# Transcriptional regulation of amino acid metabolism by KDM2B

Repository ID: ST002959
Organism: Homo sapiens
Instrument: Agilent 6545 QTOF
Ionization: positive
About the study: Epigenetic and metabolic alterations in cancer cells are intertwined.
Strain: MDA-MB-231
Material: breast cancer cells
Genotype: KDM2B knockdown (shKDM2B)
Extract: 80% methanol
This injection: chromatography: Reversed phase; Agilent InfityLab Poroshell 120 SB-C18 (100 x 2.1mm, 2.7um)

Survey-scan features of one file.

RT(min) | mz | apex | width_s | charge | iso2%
1.41 | 547.996 | 5.4e5 | 3 | - | -
1.41 | 899.027 | 5.2e5 | 3 | 1 | -
1.41 | 582.061 | 4.9e5 | 3 | - | -
1.41 | 473.120 | 4.8e5 | 3 | 1 | -
1.41 | 259.092 | 4.7e5 | 3 | - | -
1.41 | 139.086 | 4.2e5 | 12 | - | -
1.41 | 210.043 | 4.0e5 | 6 | - | -
1.41 | 594.992 | 3.9e5 | 3 | - | -
1.41 | 333.177 | 3.8e5 | 3 | - | -
1.41 | 378.113 | 3.5e5 | 4 | - | -
1.41 | 599.948 | 3.4e5 | 3 | - | -
1.41 | 320.108 | 3.3e5 | 4 | - | -
1.41 | 363.186 | 3.1e5 | 3 | - | -
1.41 | 957.015 | 3.0e5 | 3 | - | -
1.41 | 274.186 | 2.9e5 | 3 | - | -
1.41 | 921.013 | 2.7e5 | 3 | - | -
1.41 | 571.951 | 2.6e5 | 3 | - | -
1.41 | 773.069 | 2.5e5 | 3 | - | -
1.41 | 151.625 | 2.3e5 | 3 | - | -
1.41 | 220.071 | 2.3e5 | 3 | - | -
1.41 | 302.244 | 2.2e5 | 3 | - | -
1.41 | 978.994 | 2.2e5 | 3 | - | -
1.41 | 322.143 | 1.9e5 | 5 | - | -
1.41 | 935.029 | 1.9e5 | 3 | - | -
1.41 | 232.129 | 1.8e5 | 3 | - | -
1.41 | 751.087 | 1.8e5 | 3 | - | -
1.41 | 566.997 | 1.7e5 | 3 | - | -
1.41 | 714.508 | 1.7e5 | 3 | - | -
1.41 | 431.071 | 1.6e5 | 3 | - | -
1.41 | 292.102 | 1.6e5 | 4 | - | -
1.41 | 338.065 | 1.6e5 | 3 | - | -
1.41 | 359.155 | 1.5e5 | 3 | - | -
1.41 | 498.000 | 1.5e5 | 3 | - | -
1.42 | 257.074 | 4.1e5 | 4 | - | -
1.42 | 217.118 | 2.4e5 | 3 | - | -
1.42 | 893.042 | 1.8e5 | 3 | - | -
1.43 | 487.995 | 1.2e6 | 5 | - | -
1.43 | 280.139 | 1.1e6 | 5 | 1 | -
1.43 | 744.082 | 5.9e5 | 4 | 1 | -
1.43 | 293.170 | 5.2e5 | 4 | - | -
1.43 | 372.544 | 4.9e5 | 4 | - | -
1.43 | 628.003 | 4.2e5 | 3 | - | -
1.43 | 766.063 | 3.4e5 | 4 | 1 | -
1.43 | 606.022 | 3.2e5 | 3 | - | -
1.43 | 199.032 | 3.2e5 | 3 | - | -
1.43 | 250.085 | 3.1e5 | 3 | - | -
1.43 | 509.978 | 2.9e5 | 5 | - | -
1.43 | 665.982 | 2.5e5 | 3 | - | -
1.43 | 319.018 | 2.0e5 | 3 | - | -
1.43 | 567.938 | 1.9e5 | 8 | - | -
1.43 | 200.139 | 1.7e5 | 3 | - | -
1.43 | 177.050 | 1.5e5 | 3 | - | -
1.45 | 245.113 | 9.9e5 | 3 | - | -
1.45 | 334.995 | 7.4e5 | 3 | - | -
1.45 | 194.966 | 5.3e5 | 3 | - | -
1.45 | 152.055 | 4.6e5 | 3 | - | -
1.45 | 172.984 | 4.5e5 | 4 | - | -
1.45 | 197.053 | 2.3e5 | 2 | - | -
1.45 | 210.060 | 2.3e5 | 5 | - | -
1.45 | 313.014 | 2.1e5 | 3 | - | -
1.46 | 484.277 | 1.4e6 | 5 | 1 | 4
1.46 | 369.006 | 1.3e6 | 4 | 1 | -
1.46 | 205.118 | 1.2e6 | 4 | - | -
1.46 | 298.951 | 8.5e5 | 4 | - | -
1.46 | 258.933 | 7.8e5 | 4 | - | -
1.46 | 356.977 | 4.8e5 | 3 | - | -
1.46 | 342.070 | 4.7e5 | 4 | - | -
1.46 | 236.951 | 4.4e5 | 4 | - | -
1.46 | 320.933 | 4.3e5 | 4 | - | -
1.46 | 487.115 | 3.9e5 | 5 | 1 | -
1.46 | 276.969 | 3.9e5 | 4 | - | -
1.46 | 467.136 | 3.9e5 | 5 | 1 | -
1.46 | 119.086 | 3.7e5 | 3 | - | -
1.46 | 565.966 | 3.4e5 | 5 | - | -
1.46 | 203.222 | 2.9e5 | 6 | - | -
1.46 | 260.930 | 2.1e5 | 3 | - | -
1.46 | 462.182 | 2.1e5 | 5 | - | -
1.46 | 649.944 | 1.8e5 | 10 | - | -
1.46 | 503.028 | 1.8e5 | 3 | - | -
1.46 | 525.010 | 1.7e5 | 3 | - | -
1.46 | 383.535 | 1.5e5 | 5 | - | -
1.47 | 114.066 | 1.2e6 | 58 | - | -
1.47 | 112.051 | 9.5e5 | 4 | - | -
1.47 | 198.097 | 9.1e5 | 10 | - | -
1.47 | 156.102 | 5.8e5 | 3 | - | -
1.47 | 332.033 | 2.0e5 | 4 | - | -
1.47 | 316.892 | 1.9e5 | 5 | - | -
1.47 | 464.374 | 1.7e5 | 6 | - | -
1.47 | 497.148 | 1.5e5 | 6 | - | -
1.48 | 106.050 | 1.6e6 | 5 | - | -
1.48 | 310.052 | 4.6e5 | 4 | - | -
1.48 | 290.001 | 1.8e5 | 4 | - | -
1.48 | 219.026 | 1.7e5 | 7 | - | -
1.49 | 235.996 | 7.8e5 | 5 | - | -
1.49 | 252.100 | 6.8e5 | 2 | - | -
1.49 | 208.027 | 5.9e5 | 6 | - | -
1.49 | 230.009 | 4.7e5 | 6 | - | -
1.49 | 216.922 | 4.6e5 | 6 | - | -
1.49 | 257.977 | 3.1e5 | 4 | - | -
1.49 | 249.982 | 2.8e5 | 4 | - | -
1.49 | 237.053 | 2.2e5 | 3 | - | -
1.49 | 198.862 | 2.1e5 | 6 | - | -
1.49 | 235.633 | 2.0e5 | 5 | - | -
1.49 | 311.982 | 1.9e5 | 4 | - | -
1.49 | 201.123 | 1.7e5 | 19 | - | -
1.49 | 254.823 | 1.6e5 | 5 | - | -
1.49 | 304.161 | 1.5e5 | 3 | - | -
1.50 | 606.919 | 9.8e5 | 14 | - | -
1.50 | 227.063 | 3.9e5 | 3 | - | -
1.50 | 260.196 | 3.3e5 | 6 | - | -
1.50 | 592.940 | 2.4e5 | 12 | - | -
1.50 | 161.092 | 2.3e5 | 3 | - | -
1.50 | 405.008 | 1.9e5 | 15 | - | -
1.50 | 628.900 | 1.8e5 | 9 | - | -
1.50 | 130.602 | 1.7e5 | 4 | - | -
1.50 | 218.919 | 1.6e5 | 5 | - | -
1.52 | 217.068 | 1.3e6 | 3 | - | -
1.52 | 212.112 | 6.1e5 | 3 | - | -
1.52 | 508.170 | 5.9e5 | 4 | 1 | -
1.52 | 426.990 | 4.5e5 | 22 | - | -
1.52 | 173.092 | 3.6e5 | 4 | - | -
1.52 | 288.195 | 2.7e5 | 18 | - | -
1.52 | 584.088 | 1.7e5 | 15 | - | -
1.52 | 377.202 | 1.6e5 | 3 | - | -
1.52 | 318.129 | 1.5e5 | 5 | - | -
1.52 | 383.164 | 1.5e5 | 3 | - | -
1.53 | 226.104 | 1.3e6 | 5 | - | -
1.53 | 254.588 | 1.1e6 | 4 | - | -
1.53 | 218.055 | 3.1e5 | 3 | - | -
1.53 | 87.081 | 2.7e5 | 11 | - | -
1.53 | 530.152 | 2.3e5 | 4 | - | -
1.53 | 222.005 | 1.8e5 | 5 | - | -
1.53 | 310.951 | 1.5e5 | 5 | - | -
1.54 | 233.113 | 1.5e6 | 4 | 1 | -
1.54 | 196.073 | 1.2e6 | 3 | - | -
1.54 | 190.992 | 7.9e5 | 5 | - | -
1.54 | 220.008 | 6.7e5 | 5 | - | -
1.54 | 322.106 | 6.4e5 | 5 | - | -
1.54 | 257.147 | 5.6e5 | 3 | - | -
1.54 | 301.111 | 5.1e5 | 3 | - | -
1.54 | 282.009 | 3.7e5 | 5 | - | -
1.54 | 625.081 | 3.1e5 | 3 | - | -
1.54 | 251.069 | 2.5e5 | 7 | - | -
1.54 | 344.088 | 2.4e5 | 4 | - | -
1.54 | 309.110 | 2.1e5 | 3 | - | -
1.54 | 277.967 | 1.5e5 | 5 | - | -
1.55 | 717.115 | 6.1e5 | 3 | 1 | -
1.55 | 490.012 | 4.5e5 | 5 | - | -
1.55 | 386.025 | 4.4e5 | 3 | - | -
1.55 | 230.113 | 4.3e5 | 6 | - | -
1.55 | 267.058 | 4.2e5 | 3 | - | -
1.55 | 245.076 | 3.8e5 | 4 | - | -
1.55 | 152.056 | 3.1e5 | 5 | - | -
1.55 | 155.042 | 3.1e5 | 3 | - | -
1.55 | 739.096 | 2.9e5 | 3 | - | -
1.55 | 248.113 | 2.1e5 | 3 | - | -
1.55 | 298.024 | 1.9e5 | 4 | - | -
1.55 | 725.166 | 1.7e5 | 4 | - | -
1.55 | 607.922 | 1.7e5 | 12 | - | -
1.55 | 405.198 | 1.6e5 | 3 | - | -
1.55 | 292.150 | 1.6e5 | 3 | - | -
1.56 | 695.132 | 8.3e5 | 3 | 1 | -
1.56 | 163.060 | 6.8e5 | 23 | - | -
1.56 | 468.029 | 6.1e5 | 4 | - | -
1.56 | 174.127 | 3.1e5 | 25 | - | -
1.56 | 612.070 | 3.1e5 | 5 | - | -
1.56 | 511.993 | 2.7e5 | 4 | - | -
1.56 | 855.064 | 2.3e5 | 3 | - | -
1.56 | 192.159 | 2.2e5 | 7 | - | -
1.56 | 408.007 | 1.8e5 | 3 | - | -
1.56 | 677.993 | 1.6e5 | 3 | - | -
1.57 | 219.133 | 1.1e6 | 4 | - | -
1.57 | 156.063 | 6.1e5 | 3 | - | -
1.57 | 590.089 | 5.1e5 | 4 | 1 | -
1.57 | 106.086 | 5.0e5 | 5 | - | -
1.57 | 382.065 | 3.6e5 | 3 | - | -
1.57 | 126.055 | 2.8e5 | 55 | - | -
1.58 | 360.082 | 1.6e6 | 4 | - | -
1.58 | 374.041 | 7.8e5 | 6 | 1 | 35
1.58 | 306.165 | 5.9e5 | 3 | - | -
1.58 | 351.096 | 2.4e5 | 3 | - | -
1.58 | 396.023 | 1.7e5 | 3 | - | -
1.58 | 412.041 | 1.5e5 | 3 | - | -
1.60 | 178.086 | 7.9e5 | 5 | - | -
1.60 | 134.996 | 3.5e5 | 12 | - | -
1.60 | 406.145 | 1.5e5 | 3 | - | -
1.61 | 120.065 | 1.4e6 | 35 | - | -
1.61 | 386.046 | 1.3e6 | 3 | - | -
1.61 | 234.144 | 1.2e6 | 3 | - | -
1.61 | 150.969 | 6.3e5 | 21 | - | -
1.61 | 104.071 | 5.4e5 | 8 | - | -
1.61 | 181.987 | 4.0e5 | 12 | - | -
1.61 | 422.036 | 3.4e5 | 13 | - | -
1.61 | 227.042 | 3.3e5 | 3 | - | -
1.61 | 194.117 | 2.2e5 | 3 | - | -
1.61 | 327.007 | 2.0e5 | 24 | - | -
1.61 | 175.985 | 1.7e5 | 6 | - | -
1.62 | 150.055 | 1.1e6 | 3 | - | -
1.62 | 228.097 | 9.7e5 | 3 | 1 | -
1.62 | 158.117 | 6.7e5 | 3 | - | -
